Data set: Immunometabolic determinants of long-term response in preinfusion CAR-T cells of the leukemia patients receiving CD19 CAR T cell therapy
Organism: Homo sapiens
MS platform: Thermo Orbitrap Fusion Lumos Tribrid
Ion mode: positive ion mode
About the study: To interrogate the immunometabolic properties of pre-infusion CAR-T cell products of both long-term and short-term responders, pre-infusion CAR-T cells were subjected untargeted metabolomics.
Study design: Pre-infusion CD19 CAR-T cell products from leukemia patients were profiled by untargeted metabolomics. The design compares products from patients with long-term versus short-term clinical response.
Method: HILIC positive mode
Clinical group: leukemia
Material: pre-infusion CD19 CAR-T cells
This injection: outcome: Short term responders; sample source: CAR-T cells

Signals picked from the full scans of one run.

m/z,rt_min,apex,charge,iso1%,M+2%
102.0549,0.03,3.8e5,-,-,-
95.0603,0.04,9.2e5,-,-,-
138.1026,0.04,4.2e5,-,-,-
88.0507,0.04,3.6e5,-,-,-
102.0913,0.04,5.2e5,-,-,-
76.0393,0.04,4.3e5,-,-,-
145.0972,0.04,3.7e5,-,-,-
154.9773,0.04,3.1e5,-,-,-
269.0996,0.04,3.1e5,-,-,-
169.0859,0.04,3.0e5,-,-,-
336.3262,0.04,3.0e5,-,-,-
119.0815,0.04,2.7e5,-,-,-
204.1242,0.04,2.3e5,-,-,-
199.9991,0.04,2.3e5,-,-,-
229.1196,0.04,2.2e5,-,-,-
74.0980,0.04,2.1e5,-,-,-
339.3452,0.04,2.0e5,-,-,-
247.0939,0.04,1.7e5,-,-,-
127.0753,0.04,1.6e5,-,-,-
127.1229,0.04,1.3e5,-,-,-
172.0968,0.04,1.2e5,-,-,-
213.1122,0.04,1.2e5,-,-,-
288.1807,0.04,1.1e5,-,-,-
251.1278,0.04,1.1e5,-,-,-
162.1025,0.04,1.1e5,-,-,-
102.1277,0.05,8.5e5,-,-,-
170.1175,0.05,5.9e5,-,-,-
228.2323,0.05,5.0e5,-,-,-
116.1069,0.05,3.1e5,-,-,-
276.1958,0.05,3.0e5,-,-,-
290.1600,0.05,2.6e5,-,-,-
183.1017,0.05,2.5e5,-,-,-
318.1913,0.05,2.2e5,-,-,-
104.0706,0.05,1.9e5,-,-,-
124.0393,0.05,1.9e5,-,-,-
128.0706,0.05,1.7e5,-,-,-
168.1018,0.05,1.6e5,-,-,-
282.2791,0.05,1.6e5,-,-,-
218.1397,0.05,1.5e5,-,-,-
164.0566,0.05,1.5e5,-,-,-
251.1853,0.05,1.4e5,-,-,-
186.1125,0.05,1.3e5,-,-,-
209.1172,0.05,1.3e5,-,-,-
330.2640,0.05,1.2e5,-,-,-
71.0603,0.05,1.2e5,-,-,-
220.1696,0.05,1.1e5,-,-,-
136.9708,0.05,1.1e5,-,-,-
131.0703,0.05,1.1e5,-,-,-
226.1803,0.06,8.6e5,1,15,-
244.1908,0.06,5.9e5,1,16,-
212.1645,0.06,4.3e5,-,-,-
178.9863,0.06,3.8e5,-,-,-
230.0040,0.06,2.8e5,-,-,-
75.9948,0.06,2.2e5,-,-,-
169.1699,0.06,1.8e5,-,-,-
281.9938,0.06,1.8e5,-,-,-
302.1965,0.06,1.3e5,-,-,-
311.1854,0.06,1.3e5,-,-,-
225.1123,0.06,1.2e5,-,-,-
181.0859,0.06,1.1e5,-,-,-
320.2071,0.06,1.0e5,-,-,-
184.1697,0.06,9.8e4,-,-,-
316.1755,0.06,9.4e4,-,-,-
80.0494,0.08,6.3e5,-,-,-
300.9886,0.08,1.3e5,-,-,-
79.0416,0.08,1.2e5,-,-,-
265.1435,0.08,1.1e5,-,-,-
311.9682,0.08,1.0e5,-,-,-
239.1642,0.08,9.7e4,-,-,-
205.1222,0.09,9.8e4,-,-,-
163.0978,0.10,9.2e5,1,10,-
122.0713,0.10,8.3e5,-,-,-
149.0822,0.10,4.0e5,-,-,-
87.0553,0.10,3.8e5,-,-,-
137.0821,0.10,3.2e5,-,-,-
100.0631,0.10,1.8e5,-,-,-
121.0761,0.10,1.1e5,-,-,-
196.0968,0.10,9.5e4,-,-,-
203.1035,0.10,9.0e4,-,-,-
199.1076,0.10,8.9e4,-,-,-
152.0473,0.11,3.5e5,-,-,-
139.0501,0.11,2.3e5,-,-,-
137.0709,0.11,2.2e5,-,-,-
169.0971,0.11,1.6e5,-,-,-
294.2065,0.11,1.4e5,-,-,-
80.1309,0.11,1.2e5,-,-,-
169.1335,0.11,1.0e5,-,-,-
253.1798,0.11,9.7e4,-,-,-
171.1127,0.11,8.6e4,-,-,-
132.1019,0.12,4.8e5,-,-,-
115.1229,0.12,2.3e5,-,-,-
217.1196,0.12,1.6e5,-,-,-
215.1037,0.12,1.3e5,-,-,-
308.1858,0.12,1.3e5,-,-,-
208.1191,0.12,1.2e5,-,-,-
183.0878,0.12,1.1e5,-,-,-
157.1335,0.12,1.1e5,-,-,-
168.1132,0.12,1.0e5,-,-,-
251.1642,0.13,1.2e5,-,-,-
152.0819,0.14,1.5e5,-,-,-
